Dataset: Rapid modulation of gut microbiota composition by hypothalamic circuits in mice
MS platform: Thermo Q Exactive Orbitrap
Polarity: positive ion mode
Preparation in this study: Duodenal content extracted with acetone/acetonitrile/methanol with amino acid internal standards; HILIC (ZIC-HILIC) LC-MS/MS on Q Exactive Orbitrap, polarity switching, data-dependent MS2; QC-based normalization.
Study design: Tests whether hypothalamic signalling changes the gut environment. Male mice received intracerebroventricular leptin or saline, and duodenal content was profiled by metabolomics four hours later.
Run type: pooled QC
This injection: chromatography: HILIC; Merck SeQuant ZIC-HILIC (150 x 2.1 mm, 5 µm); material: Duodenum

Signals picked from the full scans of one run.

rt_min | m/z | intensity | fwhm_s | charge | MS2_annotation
3.49 | 81.045 | 1.4e7 | 20 | - | C4H5N2+
3.49 | 144.982 | 2.5e6 | 23 | - |
3.49 | 423.198 | 2.2e6 | 13 | 1 |
3.49 | 139.050 | 1.9e6 | 10 | 1 |
3.55 | 325.227 | 4.6e6 | 13 | 1 | C21H29N2O [M]+
3.55 | 342.336 | 3.1e6 | 13 | 1 |
3.55 | 242.284 | 2.6e6 | 13 | 1 | C16H36N+
3.60 | 214.253 | 5.8e6 | 13 | 1 |
3.66 | 258.279 | 2.9e6 | 13 | 1 |
3.71 | 148.043 | 1.4e7 | 16 | 1 | C5H10NO2S+
3.71 | 144.982 | 3.2e6 | 16 | 1 |
3.71 | 133.061 | 2.4e6 | 13 | 1 |
3.77 | 83.060 | 7.0e7 | 36 | - |
3.77 | 230.248 | 4.9e6 | 10 | 1 |
3.77 | 414.372 | 1.7e6 | 13 | 1 |
3.82 | 130.159 | 5.6e6 | 10 | 1 |
3.82 | 200.237 | 1.9e6 | 13 | 1 | C13H30N+
3.87 | 430.404 | 2.2e6 | 10 | 1 |
3.93 | 517.330 | 1.7e7 | 42 | 1 |
3.93 | 500.304 | 6.1e6 | 46 | 1 |
3.93 | 238.099 | 2.6e6 | 13 | 1 | Ketamine, C13H16ClNO [M+H]+
3.98 | 175.126 | 2.0e6 | 10 | - | C8H19N2S+
4.09 | 190.159 | 3.9e6 | 13 | - | C13H20N+
4.26 | 531.310 | 1.2e7 | 20 | 1 | C26H47N2O7S+
4.42 | 268.104 | 1.5e7 | 13 | 1 |
4.53 | 137.046 | 4.9e8 | 10 | 1 |
4.53 | 83.060 | 7.7e7 | 16 | - |
4.53 | 81.045 | 1.5e7 | 36 | - | C4H5N2+
4.58 | 273.084 | 3.8e7 | 13 | 1 |
4.58 | 138.043 | 7.5e6 | 16 | 1 |
4.58 | 137.040 | 4.3e6 | 10 | - |
4.58 | 130.159 | 1.8e6 | 36 | 1 |
4.58 | 344.315 | 1.7e6 | 16 | 1 |
4.58 | 178.072 | 1.7e6 | 16 | 1 | C7H8N5O+
4.74 | 136.062 | 6.7e6 | 16 | 1 | C5H6N5+
4.85 | 189.087 | 7.4e6 | 20 | 1 |
4.85 | 144.982 | 2.8e6 | 49 | - |
4.85 | 130.050 | 1.8e6 | 20 | 1 | C5H8NO3+
4.90 | 148.043 | 7.0e6 | 33 | - | C5H10NO2S+
4.96 | 226.144 | 6.0e6 | 16 | 1 | C12H20NO3+
4.96 | 130.086 | 1.8e6 | 88 | - | C6H12NO2+
4.96 | 180.102 | 1.7e6 | 13 | 1 | C10H14NO2+
5.01 | 377.145 | 7.8e6 | 16 | 1 | C17H21N4O6+
5.07 | 448.342 | 1.3e7 | 10 | 1 | CAR 20:4, C27H45NO4 [M+H]+
5.07 | 153.041 | 1.2e7 | 10 | 1 | C5H5N4O2+
5.07 | 454.389 | 1.0e7 | 10 | 1 | C27H52NO4+
5.07 | 456.405 | 2.3e6 | 13 | 1 |
5.12 | 83.060 | 1.0e8 | 36 | - |
5.12 | 452.373 | 7.9e6 | 13 | 1 | C27H50NO4+
5.18 | 426.357 | 6.0e7 | 13 | 1 | C25H48NO4+
5.18 | 428.373 | 3.5e7 | 10 | 1 |
5.18 | 95.060 | 7.3e6 | 23 | - | C5H7N2+
5.18 | 194.067 | 3.7e6 | 13 | 1 |
5.18 | 414.357 | 2.5e6 | 13 | - | CAR 17:0, C24H47NO4 [M+H]+
5.23 | 400.342 | 1.1e8 | 13 | 1 | C23H46NO4+
5.23 | 424.342 | 7.3e7 | 10 | 1 | C25H46NO4+
5.23 | 398.326 | 2.0e7 | 13 | 1 | C23H44NO4+
5.23 | 422.326 | 7.3e6 | 13 | 1 | C25H44NO4+
5.29 | 370.295 | 2.4e7 | 13 | 1 | CAR 14:1, C21H39NO4 [M+H]+
5.29 | 382.295 | 2.1e7 | 13 | 1 | C22H40NO4+
5.29 | 396.311 | 1.6e7 | 13 | 1 | C23H42NO4+
5.29 | 386.326 | 6.3e6 | 13 | 1 | CAR 15:0, C22H43NO4 [M+H]+
5.29 | 394.295 | 5.7e6 | 13 | 1 | C23H40NO4+
5.34 | 372.311 | 2.8e7 | 13 | 1 | C21H42NO4+
5.34 | 368.279 | 1.3e7 | 13 | 1 | CAR 14:2, C21H37NO4 [M+H]+
5.40 | 84.064 | 4.7e6 | 20 | - |
5.45 | 81.045 | 1.5e7 | 49 | - | C4H5N2+
5.45 | 344.279 | 1.1e7 | 10 | 1 |
5.45 | 342.264 | 4.4e6 | 13 | 1 |
5.56 | 83.060 | 7.5e7 | 23 | - |
5.56 | 182.154 | 6.4e6 | 13 | 1 | C11H20NO+
5.56 | 316.248 | 2.6e6 | 13 | 1 | CAR 10:0, C17H33NO4 [M+H]+
5.61 | 146.118 | 5.1e7 | 13 | 1 | C7H16NO2+
5.61 | 150.091 | 2.6e6 | 10 | 1 |
5.72 | 102.128 | 2.0e6 | 16 | 1 |
5.83 | 533.325 | 2.8e7 | 42 | 1 |
5.83 | 516.299 | 4.2e6 | 39 | 1 |
5.88 | 113.107 | 3.0e6 | 13 | - |
5.99 | 514.283 | 5.6e6 | 17 | 1 |
5.99 | 89.115 | 2.3e6 | 13 | 1 |
6.05 | 531.310 | 3.2e7 | 13 | 1 |
6.21 | 88.112 | 1.8e7 | 23 | - |
6.21 | 288.217 | 1.8e6 | 20 | 1 |
6.27 | 83.060 | 1.2e8 | 39 | - |
6.27 | 300.289 | 6.9e6 | 13 | 1 |
6.27 | 144.982 | 3.1e6 | 26 | 1 |
6.27 | 430.316 | 3.1e6 | 13 | 1 | CAR 16:1;O2, C23H43NO6 [M+H]+
6.27 | 456.332 | 2.8e6 | 13 | 1 | CAR 18:2;O2, C25H45NO6 [M+H]+
6.32 | 156.138 | 1.1e7 | 10 | 1 |
6.32 | 480.277 | 2.9e6 | 26 | 1 |
6.38 | 130.086 | 8.8e6 | 10 | 1 |
6.38 | 428.300 | 2.1e6 | 13 | 1 | CAR 16:2;O2, C23H41NO6 [M+H]+
6.48 | 516.299 | 1.0e7 | 26 | - |
6.48 | 260.185 | 9.8e6 | 13 | 1 |
6.48 | 748.527 | 2.5e6 | 13 | 1 |
6.48 | 217.155 | 1.9e6 | 13 | 1 | C10H21N2O3+
6.54 | 122.096 | 1.2e7 | 10 | - |
6.54 | 84.081 | 3.0e6 | 66 | - |
6.54 | 724.527 | 2.4e6 | 13 | 1 | C41H75NO7P+
6.54 | 752.558 | 1.7e6 | 17 | 1 | C43H79NO7P+
6.60 | 768.553 | 8.5e6 | 17 | 1 |
6.60 | 792.553 | 2.3e6 | 13 | 1 | PE 40:6, C45H78NO8P [M+H]+
6.60 | 764.522 | 1.7e6 | 13 | 1 | PE 38:6, C43H74NO8P [M+H]+
6.65 | 740.522 | 2.7e6 | 17 | 1 | PE 36:4, C41H74NO8P [M+H]+
6.71 | 742.537 | 3.3e6 | 10 | 1 |
6.76 | 744.553 | 1.2e7 | 13 | 1 | C41H79NO8P+
6.76 | 716.522 | 4.9e6 | 10 | 1 | PE 34:2, C39H74NO8P [M+H]+
6.76 | 246.170 | 3.2e6 | 13 | 1 |
6.87 | 344.254 | 2.4e6 | 23 | 1 |
6.93 | 83.060 | 1.7e8 | 16 | 1 |
6.93 | 533.326 | 7.8e7 | 26 | 1 |
6.93 | 516.299 | 1.5e7 | 23 | 1 |
6.98 | 116.107 | 5.4e6 | 13 | 1 | C6H14NO+
6.98 | 498.288 | 3.6e6 | 26 | 1 | C26H44NO6S+
7.03 | 232.154 | 2.0e7 | 13 | 1 | C11H22NO4+
7.03 | 245.186 | 5.3e6 | 16 | 1 |
7.03 | 480.277 | 2.1e6 | 19 | 1 |
7.14 | 187.123 | 3.5e6 | 10 | 1 |
7.14 | 342.238 | 3.2e6 | 16 | 1 |
7.14 | 203.139 | 2.1e6 | 13 | - | C9H19N2O3+
7.19 | 84.081 | 3.5e6 | 49 | 1 | C5H10N+
7.19 | 146.980 | 1.6e6 | 26 | - |
7.25 | 330.238 | 4.5e6 | 13 | 1 |
7.25 | 100.076 | 2.5e6 | 16 | - |
7.30 | 61.040 | 4.8e6 | 65 | - |
7.30 | 114.091 | 4.6e6 | 16 | 1 | C6H12NO+
7.30 | 123.055 | 4.5e6 | 36 | - | Nicotinamide, C6H6N2O [M+H]+
7.30 | 265.154 | 2.6e6 | 13 | - |
7.36 | 137.046 | 1.1e8 | 10 | 1 |
7.36 | 269.088 | 1.0e8 | 10 | 1 |
7.36 | 138.043 | 1.7e6 | 10 | - |
7.41 | 83.060 | 1.8e8 | 26 | - |
7.41 | 218.139 | 1.1e8 | 13 | 1 |
7.41 | 81.045 | 1.8e7 | 13 | 1 |
7.41 | 106.068 | 1.3e7 | 13 | - | C4H12NS+
7.41 | 95.060 | 7.7e6 | 16 | - | C5H7N2+
7.41 | 328.223 | 4.4e6 | 13 | 1 |
7.41 | 497.133 | 1.8e6 | 16 | 1 |
7.41 | 89.042 | 1.7e6 | 13 | - | C4H9S+
7.46 | 318.300 | 9.5e6 | 13 | 1 |
7.46 | 311.160 | 6.0e6 | 16 | 1 |
7.46 | 158.154 | 4.1e6 | 13 | 1 |
7.46 | 279.170 | 3.9e6 | 13 | 1 |
7.46 | 427.291 | 3.3e6 | 13 | 1 | C21H39N4O5+
7.46 | 788.543 | 1.8e6 | 20 | 1 | PS 36:2, C42H78NO10P [M+H]+
7.52 | 130.086 | 4.6e6 | 36 | - | C6H12NO2+
7.52 | 130.123 | 2.6e6 | 13 | 1 | C7H16NO+
7.57 | 161.107 | 6.1e6 | 10 | 1 | Tryptamine, C10H12N2 [M+H]+
7.57 | 189.123 | 3.7e6 | 10 | 1 | C8H17N2O3+
7.57 | 549.320 | 2.9e6 | 16 | 1 |
7.57 | 316.223 | 2.1e6 | 23 | - | C15H30N3O4+
7.63 | 502.293 | 4.1e6 | 10 | - |
7.68 | 229.154 | 3.4e7 | 23 | 1 |
7.68 | 231.170 | 2.4e7 | 20 | 1 |
7.68 | 478.292 | 6.8e6 | 13 | - |
7.68 | 100.076 | 4.1e6 | 26 | 1 |
7.68 | 318.191 | 3.8e6 | 13 | 1 | CAR 8:1;O2, C15H27NO6 [M+H]+
7.68 | 74.096 | 3.8e6 | 23 | 1 |
7.68 | 342.238 | 1.8e6 | 20 | 1 | diprotin A, C17H31N3O4 [M+H]+
7.74 | 81.045 | 1.9e7 | 49 | - | C4H5N2+
7.74 | 495.296 | 8.2e6 | 13 | 1 | C28H39N4O4+
7.74 | 144.982 | 5.0e6 | 39 | 1 |
7.74 | 263.142 | 2.2e6 | 26 | - | C11H23N2O3S+
7.79 | 160.133 | 6.1e8 | 13 | 1 | C8H18NO2+
7.79 | 482.324 | 4.2e7 | 10 | 1 |
7.79 | 480.308 | 1.0e7 | 13 | 1 |
7.79 | 114.091 | 1.0e7 | 16 | 1 | C6H12NO+
7.79 | 123.055 | 3.8e6 | 23 | 1 | Nicotinamide, C6H6N2O [M+H]+
7.79 | 161.131 | 2.5e6 | 13 | - |
7.84 | 83.060 | 1.5e8 | 33 | 1 |
7.84 | 454.293 | 2.0e7 | 10 | 1 | LPE 16:0, C21H44NO7P [M+H]+
7.84 | 61.040 | 2.5e6 | 23 | - |
7.84 | 314.207 | 1.9e6 | 16 | 1 |
7.90 | 84.064 | 7.2e6 | 69 | - |
7.90 | 493.281 | 5.2e6 | 13 | 1 | C28H37N4O4+
7.90 | 196.097 | 1.6e6 | 10 | - | Tyrosine methyl ester, C10H13NO3 [M+H]+
7.95 | 207.113 | 2.2e7 | 13 | - | C11H15N2O2+
7.95 | 95.060 | 7.7e6 | 43 | - | C5H7N2+
7.95 | 100.076 | 3.1e6 | 20 | - |
7.95 | 328.223 | 3.1e6 | 20 | 1 |
7.95 | 132.102 | 2.3e6 | 23 | - | C6H14NO2+
7.95 | 74.096 | 2.2e6 | 16 | - |
7.95 | 84.081 | 2.2e6 | 29 | - |
7.95 | 130.159 | 1.8e6 | 59 | - |
7.95 | 114.066 | 1.8e6 | 13 | 1 |
7.95 | 316.175 | 1.8e6 | 13 | - | CAR 8:2;O2, C15H25NO6 [M+H]+
7.95 | 401.275 | 1.7e6 | 13 | - | C19H37N4O5+
7.95 | 102.091 | 1.7e6 | 20 | 1 |
8.01 | 173.128 | 2.5e7 | 16 | - | C8H17N2O2+
8.01 | 316.223 | 3.6e6 | 10 | 1 | C15H30N3O4+
8.01 | 72.081 | 2.7e6 | 13 | - |
8.01 | 104.071 | 1.7e6 | 13 | - |
8.06 | 834.600 | 1.2e7 | 10 | 1 | PC 40:6, C48H84NO8P [M+H]+
8.06 | 766.574 | 4.0e6 | 13 | 1 | PC O-36:5, C44H80NO7P [M+H]+
8.06 | 304.175 | 3.4e6 | 10 | 1 | CAR 7:1;O2, C14H25NO6 [M+H]+
8.06 | 202.180 | 2.6e6 | 10 | - | 4-Hydroxy-1-(2-hydroxyethyl)-2,2,6,6-tetramethylpiperidine, C11H23NO2 [M+H]+
8.12 | 810.600 | 3.6e7 | 13 | 1 | PC 38:4, C46H84NO8P [M+H]+
8.12 | 806.569 | 2.0e7 | 13 | 1 | PC 38:6, C46H80NO8P [M+H]+
8.12 | 808.583 | 1.6e7 | 10 | 1 |
8.17 | 782.569 | 1.1e8 | 14 | 1 |
8.17 | 780.553 | 3.7e6 | 14 | 1 | PC 36:5, C44H78NO8P [M+H]+
8.17 | 384.114 | 2.7e6 | 14 | 1 | C14H18N5O8+
8.17 | 104.107 | 2.6e6 | 14 | - |
8.23 | 756.553 | 5.7e6 | 10 | 1 | PC 34:3, C42H78NO8P [M+H]+
8.23 | 302.207 | 3.6e6 | 13 | 1 |
8.29 | 786.600 | 4.5e7 | 17 | 1 | PC 36:2, C44H84NO8P [M+H]+
8.29 | 84.396 | 2.8e6 | 13 | - |
8.29 | 87.399 | 2.4e6 | 10 | - |
8.34 | 166.086 | 1.9e8 | 13 | 1 |
8.34 | 758.569 | 1.1e8 | 17 | 1 | PC 34:2, C42H80NO8P [M+H]+
8.34 | 120.081 | 3.2e7 | 13 | 1 | C8H10N+
8.34 | 176.113 | 1.7e7 | 13 | - |
8.34 | 129.105 | 2.5e6 | 13 | - |
8.40 | 734.570 | 3.0e6 | 10 | 1 |
8.40 | 861.668 | 2.1e6 | 13 | 1 |
8.45 | 104.110 | 8.6e6 | 16 | - |
8.45 | 104.078 | 4.6e6 | 16 | - |
8.45 | 104.135 | 4.4e6 | 20 | - |
8.45 | 182.030 | 3.4e6 | 10 | - | C5H12NO2S2+
8.50 | 104.107 | 1.7e9 | 16 | 1 | C5H14NO [M]+
8.50 | 105.110 | 9.6e7 | 13 | 1 |
8.50 | 133.105 | 4.7e7 | 19 | 1 |
8.50 | 139.119 | 3.9e7 | 13 | - |
8.50 | 332.218 | 2.7e6 | 13 | - | C15H30N3O5+
8.56 | 132.102 | 1.4e9 | 13 | 1 | C6H14NO2+
8.56 | 133.099 | 5.0e6 | 9 | - |
8.56 | 373.244 | 3.0e6 | 13 | - |
8.56 | 263.139 | 2.1e6 | 13 | - |
8.56 | 87.100 | 1.8e6 | 13 | - |
8.61 | 114.066 | 9.0e7 | 13 | - | C4H8N3O+
8.61 | 204.123 | 8.6e7 | 13 | 1 | Acetylcarnitine, C9H17NO4 [M+H]+
8.61 | 366.202 | 3.6e6 | 10 | - |
8.61 | 240.102 | 2.1e6 | 13 | 1 |
8.61 | 159.113 | 2.1e6 | 13 | - |
8.61 | 288.191 | 1.9e6 | 16 | 1 |
8.66 | 138.091 | 1.2e8 | 13 | - | C8H12NO+
8.66 | 83.060 | 1.2e8 | 19 | 1 |
8.66 | 130.086 | 2.0e7 | 10 | - | C6H12NO2+
8.66 | 276.144 | 3.8e6 | 10 | - |
8.66 | 470.297 | 2.7e6 | 10 | - | C22H40N5O6+
8.66 | 813.683 | 2.4e6 | 10 | 1 | SM 42:2;O2, C47H93N2O6P [M+H]+
8.66 | 276.180 | 2.4e6 | 10 | - |
8.66 | 123.055 | 2.3e6 | 26 | - | C6H7N2O+
8.66 | 144.982 | 1.9e6 | 26 | - |
8.66 | 74.096 | 1.8e6 | 19 | - |
8.66 | 555.310 | 1.7e6 | 19 | - |
8.71 | 146.117 | 1.1e8 | 19 | 1 | C7H16NO2+
8.71 | 133.105 | 3.1e7 | 10 | - |
8.71 | 203.139 | 2.5e7 | 13 | 1 | C9H19N2O3+
8.71 | 229.154 | 6.6e6 | 16 | 1 |
8.71 | 403.255 | 2.2e6 | 16 | - | C18H35N4O6+
8.71 | 312.191 | 2.1e6 | 16 | - | C15H26N3O4+
8.71 | 389.239 | 1.9e6 | 10 | 1 |
8.77 | 139.119 | 9.5e7 | 10 | - |
8.77 | 703.575 | 7.9e7 | 13 | 1 |
8.77 | 86.096 | 2.2e7 | 22 | - |
8.77 | 262.165 | 6.9e6 | 13 | 1 | CAR 5:0;O, C12H23NO5 [M+H]+
8.77 | 132.098 | 4.8e6 | 10 | - |
8.77 | 138.116 | 4.6e6 | 13 | - |
8.77 | 92.110 | 3.4e6 | 13 | - |
8.77 | 133.099 | 2.5e6 | 10 | - |
8.77 | 237.087 | 2.4e6 | 13 | - | C11H13N2O4+
8.77 | 161.092 | 1.9e6 | 13 | - |
8.82 | 160.133 | 1.1e7 | 16 | 1 | C8H18NO2+
8.82 | 689.559 | 7.1e6 | 13 | 1 |
8.82 | 237.123 | 4.9e6 | 10 | - | C12H17N2O3+
8.82 | 90.055 | 1.7e6 | 26 | - |
8.88 | 205.097 | 1.6e8 | 13 | - | Tryptophan, C11H12N2O2 [M+H]+
8.93 | 83.060 | 1.1e8 | 32 | 1 |
8.93 | 248.149 | 4.8e7 | 10 | 1 | CAR 4:0;O, C11H21NO5 [M+H]+
8.93 | 520.340 | 4.2e7 | 13 | 1 | LPC 18:2, C26H50NO7P [M+H]+
8.93 | 130.086 | 2.1e7 | 10 | 1 |
8.93 | 284.099 | 6.7e6 | 10 | - | C10H14N5O5+
8.93 | 480.345 | 1.7e6 | 10 | 1 |
8.98 | 104.107 | 9.6e7 | 16 | - | C5H14NO+
8.98 | 90.091 | 9.7e6 | 13 | - |
8.98 | 233.149 | 3.0e6 | 10 | - |
9.04 | 524.371 | 6.0e7 | 13 | 1 |
9.04 | 522.356 | 1.5e7 | 13 | 1 |
9.04 | 510.355 | 2.0e6 | 10 | - |
9.09 | 496.340 | 3.2e8 | 13 | 1 | LPC 16:0, C24H50NO7P [M+H]+
9.09 | 83.060 | 1.1e8 | 13 | - |
9.09 | 156.072 | 1.8e7 | 13 | - |
9.09 | 494.324 | 1.1e7 | 10 | 1 |
9.09 | 613.282 | 6.7e6 | 13 | 1 |
9.09 | 518.324 | 2.3e6 | 13 | 1 | C26H49NO7P+
9.09 | 229.154 | 1.9e6 | 13 | - |
9.15 | 150.058 | 1.4e8 | 13 | 1 | Methionine, C5H11NO2S [M+H]+
9.15 | 133.032 | 1.0e7 | 10 | - | C5H9O2S+
9.15 | 172.097 | 1.8e6 | 13 | 1 | C8H14NO3+
9.20 | 143.118 | 5.1e6 | 19 | - | C7H15N2O+
9.20 | 100.076 | 2.5e6 | 16 | - | C5H10NO+
9.20 | 102.091 | 2.0e6 | 13 | 1 |
9.25 | 120.102 | 5.2e7 | 13 | 1 |
9.25 | 81.045 | 1.9e7 | 35 | - |
9.25 | 141.066 | 2.1e6 | 10 | - |
9.31 | 162.112 | 5.1e8 | 10 | - | C7H16NO3+
9.31 | 198.097 | 4.8e6 | 13 | - |
9.31 | 164.117 | 2.8e6 | 10 | - |
9.36 | 112.051 | 3.9e6 | 13 | - |
9.47 | 146.092 | 9.3e7 | 10 | 1 | 4-guanidinobutanoic acid, C5H11N3O2 [M+H]+
9.47 | 375.223 | 3.3e6 | 10 | 1 |
9.52 | 189.123 | 1.2e7 | 13 | 1 |
9.52 | 76.076 | 8.5e6 | 13 | - |
9.52 | 223.108 | 7.0e6 | 13 | 1 |
9.52 | 141.113 | 4.9e6 | 23 | - |
9.52 | 233.149 | 2.8e6 | 23 | - |
9.52 | 334.186 | 2.5e6 | 13 | 1 |
9.52 | 261.144 | 1.9e6 | 23 | 1 | C11H21N2O5+
9.58 | 83.060 | 8.9e7 | 32 | - |
9.58 | 81.045 | 2.0e7 | 29 | - | C4H5N2+
9.58 | 104.107 | 1.3e7 | 26 | 1 | C5H14NO+
9.58 | 248.149 | 5.8e6 | 23 | 1 | CAR 4:0;O, C11H21NO5 [M+H]+
9.58 | 101.060 | 4.8e6 | 10 | - | C5H9O2+
9.58 | 114.066 | 4.1e6 | 35 | - |
9.58 | 100.076 | 3.4e6 | 29 | 1 |
9.63 | 118.086 | 7.5e8 | 13 | 1 |
9.63 | 177.102 | 1.2e8 | 13 | - |
9.63 | 160.076 | 8.2e7 | 13 | - |
9.63 | 124.100 | 8.1e7 | 13 | - |
9.63 | 119.090 | 4.3e7 | 13 | 1 |
9.63 | 130.086 | 4.8e6 | 19 | 1 | C6H12NO2+
9.63 | 123.097 | 3.4e6 | 13 | - |
9.63 | 77.091 | 2.9e6 | 13 | - |
9.63 | 73.084 | 2.1e6 | 13 | - |
9.63 | 387.223 | 1.7e6 | 13 | 1 | C17H31N4O6+
9.74 | 132.102 | 6.8e7 | 22 | - | C6H14NO2+
9.74 | 141.113 | 8.0e6 | 10 | 1 |
9.74 | 139.119 | 5.9e6 | 67 | - |
9.74 | 260.160 | 5.6e6 | 13 | 1 | C11H22N3O4+
9.74 | 345.213 | 4.3e6 | 16 | 1 |
9.74 | 123.055 | 3.9e6 | 13 | 1 |
9.74 | 246.145 | 3.0e6 | 13 | - | C10H20N3O4+
9.74 | 184.064 | 3.0e6 | 10 | - | C5H14NO4S+
9.74 | 316.186 | 2.2e6 | 13 | 1 |
9.79 | 219.134 | 8.6e6 | 16 | 1 |
9.79 | 253.118 | 5.9e6 | 13 | - |
9.79 | 221.095 | 2.9e6 | 16 | 1 | C8H17N2O3S+
9.79 | 279.134 | 2.7e6 | 13 | 1 | C14H19N2O4+
9.79 | 280.129 | 2.6e6 | 10 | - |
9.85 | 189.123 | 1.4e7 | 13 | 1 | C8H17N2O3+
9.85 | 120.102 | 1.1e7 | 10 | 1 |
9.85 | 157.097 | 3.4e6 | 13 | - | C7H13N2O2+
9.85 | 158.118 | 2.8e6 | 16 | 1 |
9.85 | 203.139 | 1.6e6 | 13 | 1 |
9.85 | 294.144 | 1.6e6 | 10 | - |
9.90 | 182.081 | 2.6e8 | 10 | 1 | Tyrosine, C9H11NO3 [M+H]+
9.90 | 83.060 | 8.5e7 | 16 | - |
9.90 | 136.076 | 2.4e7 | 10 | - | C8H10NO+
9.90 | 192.108 | 2.2e7 | 10 | - |
9.90 | 165.055 | 2.0e7 | 10 | - | C9H9O3+
9.90 | 162.112 | 1.8e7 | 16 | 1 | C7H16NO3+
9.90 | 131.081 | 1.6e7 | 13 | - | C5H11N2O2+
9.90 | 123.044 | 9.1e6 | 10 | - |
9.90 | 245.161 | 1.9e6 | 13 | - | C10H21N4O3+
9.95 | 118.086 | 5.8e8 | 13 | - |
9.95 | 81.045 | 2.1e7 | 19 | 1 | C4H5N2+
10.01 | 118.120 | 4.5e6 | 9 | - |
10.01 | 118.092 | 4.5e6 | 19 | - |
10.06 | 119.090 | 1.1e8 | 13 | 1 |
10.06 | 235.165 | 8.7e7 | 13 | 1 |
10.06 | 83.060 | 6.1e7 | 19 | 1 |
10.06 | 118.082 | 1.7e7 | 13 | - |
10.06 | 118.082 | 1.3e7 | 16 | - |
10.06 | 118.093 | 2.6e6 | 16 | - |
10.06 | 230.186 | 1.7e6 | 13 | - |
10.11 | 119.089 | 9.5e7 | 19 | 1 |
10.11 | 144.102 | 1.0e7 | 16 | 1 |
10.11 | 118.090 | 9.9e6 | 19 | - |
10.11 | 118.091 | 9.2e6 | 16 | - |
10.11 | 120.090 | 8.2e6 | 13 | 1 |
10.11 | 118.052 | 4.0e6 | 19 | - |
10.11 | 139.058 | 2.0e6 | 13 | - |
10.11 | 140.068 | 1.8e6 | 16 | - |
10.22 | 116.071 | 4.1e8 | 13 | 1 | C5H10NO2+
10.22 | 122.084 | 1.1e8 | 13 | - |
10.22 | 83.060 | 7.3e7 | 16 | 1 |
10.22 | 121.081 | 3.5e6 | 13 | - |
10.27 | 132.102 | 4.5e7 | 73 | - | C6H14NO2+
10.32 | 87.044 | 7.8e6 | 10 | - |
10.38 | 104.071 | 8.3e7 | 13 | 1 |
10.38 | 95.060 | 8.8e6 | 83 | 1 | C5H7N2+
10.38 | 141.113 | 5.4e6 | 16 | 1 |
10.38 | 86.060 | 4.2e6 | 13 | - | C4H8NO+
10.43 | 162.112 | 4.5e8 | 10 | 1 | C7H16NO3+
10.43 | 83.060 | 8.5e7 | 16 | 1 |
10.43 | 81.045 | 2.3e7 | 29 | - |
10.43 | 166.086 | 7.5e6 | 144 | - | Phenylalanine, C9H11NO2 [M+H]+
10.43 | 255.097 | 5.2e6 | 10 | - | Nicotinamide riboside, C11H15N2O5 [M]+
10.43 | 123.055 | 3.4e6 | 16 | 1 |
10.43 | 175.108 | 3.2e6 | 13 | - |
10.43 | 262.128 | 2.4e6 | 16 | 1 | CAR 4:1;O2, C11H19NO6 [M+H]+
10.43 | 124.100 | 2.0e6 | 32 | - |
10.48 | 368.094 | 7.3e6 | 10 | - |
10.48 | 162.106 | 4.5e6 | 22 | - |
10.48 | 267.134 | 3.2e6 | 13 | - | C13H19N2O4+
10.48 | 163.110 | 2.2e6 | 22 | - |
10.48 | 64.016 | 2.0e6 | 19 | - |
10.48 | 104.107 | 2.0e6 | 42 | - | C5H14NO [M]+
10.54 | 162.120 | 4.1e6 | 22 | - |
